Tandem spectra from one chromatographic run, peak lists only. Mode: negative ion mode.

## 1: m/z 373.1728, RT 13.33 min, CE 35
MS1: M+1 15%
128.018; 290
130.957; 60
145.068; 53
226.133; 135
238.066; 569
240.168; 46
241.221; 101
244.130; 962
257.151; 402
258.165; 239
328.691; 46
329.375; 124
337.221; 44
338.243; 87
343.301; 68
354.394; 159
355.222; 999
356.162; 71

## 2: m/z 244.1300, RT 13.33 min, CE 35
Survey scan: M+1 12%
113.985; 25
226.072; 999

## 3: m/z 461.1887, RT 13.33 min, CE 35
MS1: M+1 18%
215.117; 80
227.193; 72
245.196; 118
270.182; 285
284.191; 264
296.202; 135
314.173; 350
331.183; 500
332.237; 955
345.324; 111
355.270; 100
413.184; 84
416.260; 426
425.163; 71
430.323; 156
431.316; 152
442.270; 999
443.341; 822

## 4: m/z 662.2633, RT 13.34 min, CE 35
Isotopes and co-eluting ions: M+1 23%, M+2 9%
327.214; 175
384.340; 74
446.338; 47
511.283; 51
529.378; 46
557.346; 91
570.240; 130
573.289; 114
575.382; 55
582.334; 123
596.387; 62
600.303; 726
614.374; 309
618.367; 999
626.291; 121
632.403; 95
643.412; 174
644.285; 989

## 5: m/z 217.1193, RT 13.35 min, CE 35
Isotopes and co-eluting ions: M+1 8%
130.004; 31
143.151; 44
155.085; 26
187.022; 999

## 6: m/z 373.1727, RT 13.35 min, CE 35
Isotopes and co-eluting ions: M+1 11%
127.947; 264
145.950; 49
226.133; 143
238.169; 556
240.160; 48
241.199; 30
244.202; 999
257.164; 347
258.210; 285
285.245; 40
310.361; 38
329.220; 163
337.135; 52
338.248; 91
342.205; 33
343.324; 120
355.197; 946
356.272; 56

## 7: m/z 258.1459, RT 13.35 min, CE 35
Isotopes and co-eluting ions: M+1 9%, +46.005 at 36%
126.977; 44
129.946; 22
196.196; 42
214.210; 107
222.233; 67
240.119; 999
241.162; 29

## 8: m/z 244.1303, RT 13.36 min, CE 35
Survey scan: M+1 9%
113.923; 27
115.958; 67
183.087; 26
200.192; 41
226.110; 999
227.156; 25

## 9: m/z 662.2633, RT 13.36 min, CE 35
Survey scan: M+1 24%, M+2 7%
238.126; 42
327.283; 173
384.282; 47
511.137; 51
557.388; 91
570.433; 132
573.359; 105
575.423; 58
582.316; 132
596.452; 55
600.297; 769
614.312; 332
617.496; 92
618.449; 999
626.393; 119
632.399; 129
643.430; 265
644.393; 942

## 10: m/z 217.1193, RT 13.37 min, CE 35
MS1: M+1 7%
130.012; 41
143.127; 53
155.147; 22
187.057; 999

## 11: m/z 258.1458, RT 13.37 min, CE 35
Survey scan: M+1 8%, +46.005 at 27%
127.036; 38
196.173; 44
214.274; 78
222.144; 66
240.123; 999
241.174; 30

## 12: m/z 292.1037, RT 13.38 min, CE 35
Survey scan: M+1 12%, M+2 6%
88.896; 300
141.988; 372
144.115; 97
147.040; 33
199.936; 30
201.956; 999
248.232; 93
262.164; 38
274.114; 45

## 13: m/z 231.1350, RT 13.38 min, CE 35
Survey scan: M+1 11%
143.156; 51
187.068; 999

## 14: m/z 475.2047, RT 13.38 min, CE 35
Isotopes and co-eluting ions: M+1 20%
215.015; 87
238.162; 61
241.120; 65
256.180; 125
259.167; 81
284.185; 224
298.224; 241
310.148; 97
328.168; 334
346.233; 875
359.206; 88
413.329; 66
430.248; 109
431.252; 193
444.386; 79
445.343; 108
456.255; 338
457.232; 999

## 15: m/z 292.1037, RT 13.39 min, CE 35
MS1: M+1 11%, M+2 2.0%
141.931; 403
144.022; 91
147.047; 44
147.974; 33
164.043; 93
201.933; 999
248.225; 138
262.192; 36
274.190; 79

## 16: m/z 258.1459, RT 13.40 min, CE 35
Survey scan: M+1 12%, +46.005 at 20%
126.935; 37
196.170; 44
214.269; 82
222.101; 70
240.137; 999
241.113; 35

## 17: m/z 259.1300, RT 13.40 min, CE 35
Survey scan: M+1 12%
127.119; 20
127.996; 147
130.069; 136
197.073; 24
215.155; 115
222.195; 26
240.172; 325
241.104; 999

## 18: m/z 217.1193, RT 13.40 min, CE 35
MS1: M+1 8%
130.089; 73
143.130; 62
155.096; 26
173.075; 37
187.048; 999

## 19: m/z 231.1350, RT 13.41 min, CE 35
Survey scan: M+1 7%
143.069; 60
187.065; 999

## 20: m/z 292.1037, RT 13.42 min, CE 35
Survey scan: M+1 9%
88.957; 425
142.000; 340
144.103; 50
146.978; 28
201.957; 999
248.203; 60
274.182; 57

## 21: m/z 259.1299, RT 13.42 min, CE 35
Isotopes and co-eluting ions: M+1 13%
127.964; 159
129.995; 131
197.192; 22
215.243; 115
240.164; 295
241.082; 999

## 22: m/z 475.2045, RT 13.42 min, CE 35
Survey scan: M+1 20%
215.141; 114
241.136; 62
256.199; 171
259.263; 86
284.235; 216
298.186; 238
310.172; 96
328.179; 237
346.245; 755
359.181; 146
426.281; 88
427.366; 53
430.336; 159
431.256; 176
444.316; 90
445.381; 116
456.263; 429
457.266; 999

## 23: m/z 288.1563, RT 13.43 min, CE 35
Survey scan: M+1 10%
187.058; 92
244.120; 999
258.205; 71
270.203; 21

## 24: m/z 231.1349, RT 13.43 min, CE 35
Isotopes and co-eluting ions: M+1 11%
143.139; 63
187.078; 999
213.068; 20

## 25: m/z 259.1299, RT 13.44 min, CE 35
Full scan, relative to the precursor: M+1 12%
128.010; 158
129.998; 151
197.194; 26
215.227; 100
240.230; 226
241.129; 999

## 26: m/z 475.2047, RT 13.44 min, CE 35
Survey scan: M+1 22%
215.096; 53
241.220; 72
256.202; 87
259.143; 62
284.133; 209
298.261; 177
310.171; 85
328.131; 271
346.158; 718
360.332; 62
427.237; 53
430.274; 119
431.329; 147
439.181; 56
444.132; 51
445.218; 91
456.215; 165
457.295; 999

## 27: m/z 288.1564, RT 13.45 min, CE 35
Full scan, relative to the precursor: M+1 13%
187.120; 92
244.113; 999
258.048; 85
270.143; 24

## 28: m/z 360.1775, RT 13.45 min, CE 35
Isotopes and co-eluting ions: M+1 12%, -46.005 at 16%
118.035; 35
127.964; 40
167.087; 60
240.237; 46
241.140; 253
244.204; 50
258.139; 68
259.174; 595
272.286; 23
298.214; 999
315.207; 452
316.192; 396
329.237; 38
341.272; 525
342.260; 889

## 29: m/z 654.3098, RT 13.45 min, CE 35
206.145; 35
215.102; 102
310.294; 150
376.396; 100
392.442; 58
420.335; 117
438.291; 158
440.284; 30
458.349; 298
489.246; 97
567.370; 375
592.402; 338
606.380; 71
610.324; 65
624.339; 59
635.283; 47
636.336; 999
637.406; 43

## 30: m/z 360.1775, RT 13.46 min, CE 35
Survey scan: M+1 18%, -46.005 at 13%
118.005; 47
128.003; 65
130.068; 21
166.978; 52
240.268; 32
241.168; 239
244.177; 27
258.192; 52
259.171; 535
272.271; 24
298.186; 999
315.216; 357
316.183; 313
329.351; 51
341.202; 470
342.245; 824

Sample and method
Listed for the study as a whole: food metagenome, blank sample
Mass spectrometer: LTQ-FT (Thermo Fisher Scientific)
Sample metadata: organism: food metagenome; food: Natto
Project: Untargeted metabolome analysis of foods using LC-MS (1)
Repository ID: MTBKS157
